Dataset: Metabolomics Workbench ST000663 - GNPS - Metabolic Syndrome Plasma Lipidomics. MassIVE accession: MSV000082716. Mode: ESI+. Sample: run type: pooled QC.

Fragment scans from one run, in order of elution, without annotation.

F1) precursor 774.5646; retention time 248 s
intense, 50-100% | 756.5515
moderate, 10-50% | 774.5626 184.0741
faint, 0-10% | 739.2466 663.0356 383.3235 384.3371 601.0240 462.3748 679.0717

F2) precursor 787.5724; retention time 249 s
intense, 50-100% | 787.5685 397.2922
moderate, 10-50% | 415.3032 285.1661
faint, 0-10% | 173.0424 396.2956 769.5276 303.1780

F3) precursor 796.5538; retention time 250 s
intense, 50-100% | 796.5483 778.5456
moderate, 10-50% | 184.0739
faint, 0-10% | 737.4817 761.1362 761.1830 414.2742 656.2817 413.2664

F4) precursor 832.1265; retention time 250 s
intense, 50-100% | 659.0034
moderate, 10-50% | 721.0150 832.1339 737.0548 580.9498 646.9993 797.0874
faint, 0-10% | 721.0428 584.9743 720.9837

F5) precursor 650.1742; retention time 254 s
intense, 50-100% | 477.0519 650.1709 539.0673 135.0621
moderate, 10-50% | 326.9677 555.0990 388.9837 197.0761 539.0150 615.1351

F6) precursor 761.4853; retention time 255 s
intense, 50-100% | 761.4803 219.1742
faint, 0-10% | 744.4438 726.2192 179.1044 371.2329 489.0554 281.0499 203.1419 744.4794

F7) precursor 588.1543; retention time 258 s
intense, 50-100% | 481.0813 477.0478 415.0367 326.9659 465.0473
moderate, 10-50% | 588.1490 493.0847 135.0626 553.1240 403.0320

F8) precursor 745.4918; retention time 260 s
intense, 50-100% | 745.4835 219.1739
moderate, 10-50% | 728.4524
faint, 0-10% | 163.1125 710.1976

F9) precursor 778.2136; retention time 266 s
intense, 50-100% | 778.2103 355.0690 371.0992
moderate, 10-50% | 429.0851 445.1216 281.0527 223.0665 341.0227 297.0827 373.0781

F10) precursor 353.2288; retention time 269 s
intense, 50-100% | 353.2320
moderate, 10-50% | 232.9169
faint, 0-10% | 113.0030

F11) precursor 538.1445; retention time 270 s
intense, 50-100% | 223.0628 281.0500 538.1486
moderate, 10-50% | 299.0609 521.1161 207.0318 225.0422 297.0838
faint, 0-10% | 503.1122 209.0131

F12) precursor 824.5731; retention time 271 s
intense, 50-100% | 824.5720 806.5621
moderate, 10-50% | 184.0723
faint, 0-10% | 789.2017

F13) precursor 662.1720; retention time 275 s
intense, 50-100% | 489.0531 400.9853
moderate, 10-50% | 324.3315 662.1635 551.0609 343.0746 555.1025 477.0429
faint, 0-10% | 463.0023 418.9879

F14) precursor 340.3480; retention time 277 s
intense, 50-100% | 98.9744 149.0166 114.0949 98.0799 55.0577 323.3177 100.1120
moderate, 10-50% | 136.9314 220.0296 69.0731

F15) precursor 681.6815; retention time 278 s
intense, 50-100% | 344.3517
moderate, 10-50% | 646.2335
faint, 0-10% | 681.6714 291.1979 219.1710 664.4750 621.4354 621.4741

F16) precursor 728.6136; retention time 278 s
intense, 50-100% | 391.2819
moderate, 10-50% | 149.0229 279.1576 167.0329
faint, 0-10% | 391.2575 728.6137 261.1492 337.2482 184.0695

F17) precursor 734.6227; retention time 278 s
intense, 50-100% | 397.2928 734.6250
moderate, 10-50% | 415.2786 327.0804 699.2076
faint, 0-10% | 415.3146

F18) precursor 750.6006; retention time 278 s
intense, 50-100% | 413.2650
faint, 0-10% | 454.9316 163.0707

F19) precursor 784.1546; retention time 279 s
intense, 50-100% | 611.0401
moderate, 10-50% | 784.1589 460.9509 522.9743 135.0635
faint, 0-10% | 689.0687 677.0671 610.9708 209.0904

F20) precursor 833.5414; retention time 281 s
intense, 50-100% | 833.5428
moderate, 10-50% | 417.1588 648.3326 219.1764 722.0222 592.2624
faint, 0-10% | 486.2204 562.3184 659.9890 704.3919

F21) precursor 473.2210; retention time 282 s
intense, 50-100% | 417.1594
moderate, 10-50% | 473.2179 361.0984 147.0209
faint, 0-10% | 305.0333 165.0301 229.0024 147.1159 413.2693 210.9908

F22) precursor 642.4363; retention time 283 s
intense, 50-100% | 625.3978 625.3265
moderate, 10-50% | 119.0839 512.1948 625.4233 625.3490 369.2294 467.3723 569.2549 453.3605

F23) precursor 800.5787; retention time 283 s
intense, 50-100% | 782.5669 800.5801
moderate, 10-50% | 184.0728
faint, 0-10% | 392.2894 391.2868 781.5562 185.0767

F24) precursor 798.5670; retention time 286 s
intense, 50-100% | 780.5475 798.5574
moderate, 10-50% | 184.0731

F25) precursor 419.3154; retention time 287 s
intense, 50-100% | 149.0237
moderate, 10-50% | 275.1725 127.1495 85.1010 71.0883 57.0714

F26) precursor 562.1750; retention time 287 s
intense, 50-100% | 389.0519 562.1711
moderate, 10-50% | 467.0923 329.0070 407.0666
faint, 0-10% | 467.1228

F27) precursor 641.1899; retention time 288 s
intense, 50-100% | 624.3161 623.3127
moderate, 10-50% | 511.1863 512.1963 568.2578 567.2525
faint, 0-10% | 510.1815 455.1294 454.1264 566.2520

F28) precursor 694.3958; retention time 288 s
intense, 50-100% | 621.3102 74.0983
moderate, 10-50% | 509.1921 453.1084 184.0694
faint, 0-10% | 74.0671

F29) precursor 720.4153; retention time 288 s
intense, 50-100% | 720.4123
moderate, 10-50% | 184.0712 100.1139
faint, 0-10% | 621.3060 718.2570 660.2749 185.0729 83.0824 186.0245 702.5617

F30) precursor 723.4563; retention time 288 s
intense, 50-100% | 102.1276
moderate, 10-50% | 628.0619 103.1317 550.0060
faint, 0-10% | 621.3062 460.9492 538.0168 461.9423 103.0397 461.9593

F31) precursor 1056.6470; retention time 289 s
intense, 50-100% | 621.3101
moderate, 10-50% | 638.3328 1056.6462
faint, 0-10% | 565.2506 509.1855 419.3126

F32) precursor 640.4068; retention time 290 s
intense, 50-100% | 623.3166
moderate, 10-50% | 511.1909 567.2529 510.1874
faint, 0-10% | 622.3123 566.2503 455.1293 454.1256 336.1811 223.0516

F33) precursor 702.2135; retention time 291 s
intense, 50-100% | 355.0701 371.1014 429.0886 702.2122 445.1201
moderate, 10-50% | 341.0181 281.0510 223.0634 667.1755 297.0822

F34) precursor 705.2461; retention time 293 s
intense, 50-100% | 357.0685 373.0999 356.0714 358.0698 432.0883 372.1017 448.1180 374.1002 670.1757 431.0869

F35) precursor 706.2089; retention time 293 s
intense, 50-100% | 706.2102
moderate, 10-50% | 373.0994 357.0686 447.1169 431.0881 449.1163 358.0678 359.0669 671.1697 433.0822

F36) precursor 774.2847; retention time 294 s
intense, 50-100% | 774.2883
moderate, 10-50% | 88.1135 184.0718 739.2406

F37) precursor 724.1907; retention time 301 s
intense, 50-100% | 400.9840 551.0724 724.1943
moderate, 10-50% | 551.0203 462.9998 539.0793 135.0629 629.0737 462.9482 613.0387

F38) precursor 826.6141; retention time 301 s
intense, 50-100% | 808.5848 391.2822 419.3150
moderate, 10-50% | 184.0737 149.0188 279.1580
faint, 0-10% | 275.1652 167.0366 436.3518 261.1438

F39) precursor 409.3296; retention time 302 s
intense, 50-100% | 149.0243 392.2859
moderate, 10-50% | 150.0274 409.3337 168.0379 167.0351 227.1758
faint, 0-10% | 222.8954 113.1359 222.7932

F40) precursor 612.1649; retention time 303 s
intense, 50-100% | 612.1584 355.0754 281.0500
moderate, 10-50% | 297.0882 371.1036 223.0623 595.1271 299.0582 505.1025
faint, 0-10% | 355.0548

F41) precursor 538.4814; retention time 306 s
intense, 50-100% | 538.4871 281.0549
moderate, 10-50% | 355.0727 267.0004 223.0632 429.0936 297.0780 341.0197 429.0726
faint, 0-10% | 299.0607

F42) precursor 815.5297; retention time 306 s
intense, 50-100% | 815.5176 219.1747
moderate, 10-50% | 798.5472 184.0736 580.3494 784.5092 658.4000 798.5073 343.0812
faint, 0-10% | 362.1664

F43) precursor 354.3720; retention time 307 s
intense, 50-100% | 354.3734
moderate, 10-50% | 284.2924

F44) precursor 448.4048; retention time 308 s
intense, 50-100% | 430.3919
moderate, 10-50% | 203.1252
faint, 0-10% | 81.0735

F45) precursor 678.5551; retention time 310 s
intense, 50-100% | 678.5555 184.0728
moderate, 10-50% | 185.0784 186.0796
faint, 0-10% | 125.0011 187.0726 87.0988 676.3124

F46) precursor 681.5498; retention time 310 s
intense, 50-100% | 681.5496
moderate, 10-50% | 622.4764 498.4801
faint, 0-10% | 433.1501 639.3314 468.4629 639.2989 498.5043 621.3173 583.2454

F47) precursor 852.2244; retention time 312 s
intense, 50-100% | 852.2349
moderate, 10-50% | 355.0683 371.1016 429.0830 833.5770 445.1228 281.0519
faint, 0-10% | 223.0642 834.6063 833.6136

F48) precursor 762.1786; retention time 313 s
intense, 50-100% | 762.1794 579.1050 727.1340
moderate, 10-50% | 371.0995 355.0726 489.0584 563.0742 415.0348 475.0052 400.9886

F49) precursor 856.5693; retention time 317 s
intense, 50-100% | 856.5786
moderate, 10-50% | 184.0736 839.2565 798.5605
faint, 0-10% | 796.4701 447.1126 357.0753 281.0578 628.3437 825.5175

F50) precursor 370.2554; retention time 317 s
intense, 50-100% | 370.2580
moderate, 10-50% | 361.2470 240.0306 162.9467
faint, 0-10% | 240.0509 222.0165 136.9338 79.0562

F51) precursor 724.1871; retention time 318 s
intense, 50-100% | 664.4687 540.4760
moderate, 10-50% | 665.4728 400.9850 551.0762
faint, 0-10% | 724.1895 541.4864 539.0794 500.4860 462.9917

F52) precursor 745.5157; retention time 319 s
intense, 50-100% | 713.4904
moderate, 10-50% | 642.4265 745.5261 219.1735
faint, 0-10% | 701.5609 59.0710 299.0997 656.8120

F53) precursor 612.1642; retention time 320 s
intense, 50-100% | 281.0505 355.0720 612.1589 297.0812
moderate, 10-50% | 223.0627 299.0634 207.0302 595.1303
faint, 0-10% | 373.0879 267.0038

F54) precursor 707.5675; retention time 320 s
intense, 50-100% | 707.5663
moderate, 10-50% | 648.4912 524.5029
faint, 0-10% | 184.0705 524.5494 86.0973 494.4866 494.5085

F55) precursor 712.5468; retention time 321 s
intense, 50-100% | 677.2097
moderate, 10-50% | 503.1080 695.2219 281.0513 415.0372
faint, 0-10% | 299.0630 661.1799 341.0222 326.9663 679.2025

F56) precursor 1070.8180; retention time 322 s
intense, 50-100% | 1070.8038
moderate, 10-50% | 679.3582
faint, 0-10% | 1008.5599 724.5586

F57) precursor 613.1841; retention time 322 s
intense, 50-100% | 281.0516 356.0706 596.1248 298.0848
moderate, 10-50% | 282.0548 355.0641 297.0807 299.0639 223.0669 297.0922

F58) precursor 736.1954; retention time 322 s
intense, 50-100% | 563.0806
moderate, 10-50% | 551.0732 475.0015 463.0017 629.1255 343.0566
faint, 0-10% | 629.1096 149.0397 400.9762 73.0492

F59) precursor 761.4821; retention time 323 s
intense, 50-100% | 219.1738 761.4908
moderate, 10-50% | 688.3933 744.4606 632.3344
faint, 0-10% | 161.0954 520.2010 371.1480 576.2656 163.1088

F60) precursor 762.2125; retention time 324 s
intense, 50-100% | 762.2219 355.0689 503.1067
moderate, 10-50% | 429.0910 281.0519 341.0204 723.5409 371.1009
faint, 0-10% | 219.1775 400.9889

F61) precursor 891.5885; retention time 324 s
intense, 50-100% | 891.5969 799.5164
moderate, 10-50% | 219.1769 564.3382 804.5786
faint, 0-10% | 217.1597 525.2739 687.3797 782.5143 346.1719

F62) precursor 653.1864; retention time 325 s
intense, 50-100% | 119.0853
moderate, 10-50% | 653.1770 59.0688 59.0601

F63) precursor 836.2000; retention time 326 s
intense, 50-100% | 836.1940
moderate, 10-50% | 563.0784 355.0699 579.1097 653.1367 474.9971 579.0886 371.1031 400.9823 801.1590

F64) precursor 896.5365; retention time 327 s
intense, 50-100% | 896.5325 601.3498
moderate, 10-50% | 822.5042 822.4741 633.3340
faint, 0-10% | 357.0542 633.3574 836.4920 341.0201 866.5122

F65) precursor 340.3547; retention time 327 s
intense, 50-100% | 340.3581
moderate, 10-50% | 98.9766
faint, 0-10% | 158.9983 160.0004 159.0129 178.9795

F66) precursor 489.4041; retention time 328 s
intense, 50-100% | 489.4058
moderate, 10-50% | 59.0623 431.3551
faint, 0-10% | 487.8500

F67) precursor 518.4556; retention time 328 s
intense, 50-100% | 518.4588 88.1130
moderate, 10-50% | 431.3446
faint, 0-10% | 431.3623 167.0676 151.0794 114.9234

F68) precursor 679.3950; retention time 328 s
intense, 50-100% | 184.0728
moderate, 10-50% | 679.3881 392.3178 59.0728
faint, 0-10% | 59.0592

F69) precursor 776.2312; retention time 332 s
intense, 50-100% | 776.2288 371.1006 355.0698 445.1190 429.0880
moderate, 10-50% | 741.1931 503.1062 281.0508 341.0175 297.0820

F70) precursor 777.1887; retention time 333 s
intense, 50-100% | 371.1016 355.0704 372.1029 356.0713 446.1212 742.1964 430.0898
moderate, 10-50% | 504.1086 429.0893 445.1203

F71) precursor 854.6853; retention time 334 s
intense, 50-100% | 391.2823
moderate, 10-50% | 149.0240 429.3707 184.0735 447.3816 261.1433 766.5377 730.5910 408.2988 167.0306

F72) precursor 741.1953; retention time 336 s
intense, 50-100% | 299.0641 281.0540 341.0185 741.1910 415.0316 429.0869 503.1004
moderate, 10-50% | 725.1406 221.0882 184.0724

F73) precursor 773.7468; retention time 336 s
intense, 50-100% | 184.0781
moderate, 10-50% | 601.5286

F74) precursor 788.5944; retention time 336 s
intense, 50-100% | 730.5332
moderate, 10-50% | 184.0714
faint, 0-10% | 429.0781 753.2405 355.0774 783.1497 503.1104 753.2869 728.1899 371.0961

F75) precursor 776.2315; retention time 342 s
intense, 50-100% | 776.2303
moderate, 10-50% | 371.1010 355.0699 445.1206 429.0887 741.1951 503.1064 281.0514 341.0175
faint, 0-10% | 297.0834

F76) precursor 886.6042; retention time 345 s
intense, 50-100% | 886.6070
faint, 0-10% | 103.0884 219.1776 184.0741 826.5290 773.1265 102.1218 153.0614

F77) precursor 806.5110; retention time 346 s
intense, 50-100% | 806.5063
moderate, 10-50% | 184.0741
faint, 0-10% | 588.3430 185.0797

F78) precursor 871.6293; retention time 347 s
intense, 50-100% | 756.5684
moderate, 10-50% | 88.1137 725.5768 184.0703 703.5770

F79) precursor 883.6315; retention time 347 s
intense, 50-100% | 823.5192
moderate, 10-50% | 883.6304 781.5690 782.5602 304.0217
faint, 0-10% | 780.5598 100.1111 184.0753

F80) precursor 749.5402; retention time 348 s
intense, 50-100% | 749.5394
moderate, 10-50% | 729.2140
faint, 0-10% | 722.5454 502.3287 728.8825 502.5011 444.2188 683.4525 573.4869 500.3121

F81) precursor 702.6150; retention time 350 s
intense, 50-100% | 184.0733
moderate, 10-50% | 355.0686 371.1086 445.1302 207.0304
faint, 0-10% | 264.2592 429.0921

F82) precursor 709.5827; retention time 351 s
intense, 50-100% | 709.5855
moderate, 10-50% | 650.5174 184.0755
faint, 0-10% | 526.5182 185.0802 185.0708

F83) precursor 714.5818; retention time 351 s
intense, 50-100% | 703.5882 666.4846 184.0728 542.4987 703.5556
moderate, 10-50% | 573.4749 502.4889 573.4957
faint, 0-10% | 714.5912 454.8080

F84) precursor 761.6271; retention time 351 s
intense, 50-100% | 703.5745
moderate, 10-50% | 184.0739
faint, 0-10% | 761.6227 524.3177

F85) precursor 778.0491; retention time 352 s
intense, 50-100% | 756.5557
moderate, 10-50% | 757.5524 184.0729 373.1001 355.0762 447.1283
faint, 0-10% | 431.0887 758.5470 281.0478 225.0584

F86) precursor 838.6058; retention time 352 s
intense, 50-100% | 780.5549
moderate, 10-50% | 838.6053 184.0734
faint, 0-10% | 563.0707

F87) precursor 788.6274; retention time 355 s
intense, 50-100% | 788.6186
moderate, 10-50% | 647.4996 184.0728
faint, 0-10% | 599.5012 502.3280 603.5251 728.5112 782.5554 729.5089 783.5696

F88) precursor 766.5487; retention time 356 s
intense, 50-100% | 583.4715 707.4567 577.5199 708.5438
moderate, 10-50% | 561.4855 184.0735 465.2299 725.5486 757.5587 726.5511

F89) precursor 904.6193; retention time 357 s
intense, 50-100% | 627.5337
moderate, 10-50% | 887.5640
faint, 0-10% | 341.3039

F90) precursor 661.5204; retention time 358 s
intense, 50-100% | 520.5093
moderate, 10-50% | 661.5273 502.5029 264.2677
faint, 0-10% | 643.5012 520.4607

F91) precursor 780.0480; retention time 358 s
intense, 50-100% | 720.4670 184.0721
moderate, 10-50% | 596.4667 751.5809 729.6010

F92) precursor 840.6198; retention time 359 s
intense, 50-100% | 782.5712
moderate, 10-50% | 840.6190 184.0728

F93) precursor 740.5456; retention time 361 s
intense, 50-100% | 740.5445 599.5010
moderate, 10-50% | 184.0721
faint, 0-10% | 729.5928 699.1985

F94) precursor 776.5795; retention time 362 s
intense, 50-100% | 776.5734
moderate, 10-50% | 184.0726
faint, 0-10% | 371.1010 355.0690 429.0835 445.1192 341.0186 741.2007 281.0509 503.1190

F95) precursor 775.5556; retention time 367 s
intense, 50-100% | 775.5493
moderate, 10-50% | 623.4899 550.3496 717.5801 522.5231 478.3214
faint, 0-10% | 647.4205 184.0759 551.3305

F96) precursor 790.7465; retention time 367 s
intense, 50-100% | 369.3524 732.5479
moderate, 10-50% | 404.3892 184.0739
faint, 0-10% | 649.5201 790.7429 387.3739 285.2653 408.8366

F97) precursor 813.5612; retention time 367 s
intense, 50-100% | 813.5708
moderate, 10-50% | 184.0733 630.5143 806.5758 754.5098 628.5388
faint, 0-10% | 628.5645 806.5489 550.3417 526.3198

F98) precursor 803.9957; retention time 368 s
intense, 50-100% | 184.0727 782.5701 783.5728
moderate, 10-50% | 413.2668 784.5571 603.5388 782.5491
faint, 0-10% | 124.9992 185.0789

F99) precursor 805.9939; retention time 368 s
intense, 50-100% | 184.0728
moderate, 10-50% | 782.5578 783.5632 621.4993
faint, 0-10% | 803.9548 645.4884 769.4895 622.5004 746.4793 622.4766

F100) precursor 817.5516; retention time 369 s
intense, 50-100% | 806.5660 817.5620
moderate, 10-50% | 759.5743 184.0725 769.4893 807.5586 808.5994 811.6030 645.4710 809.5742
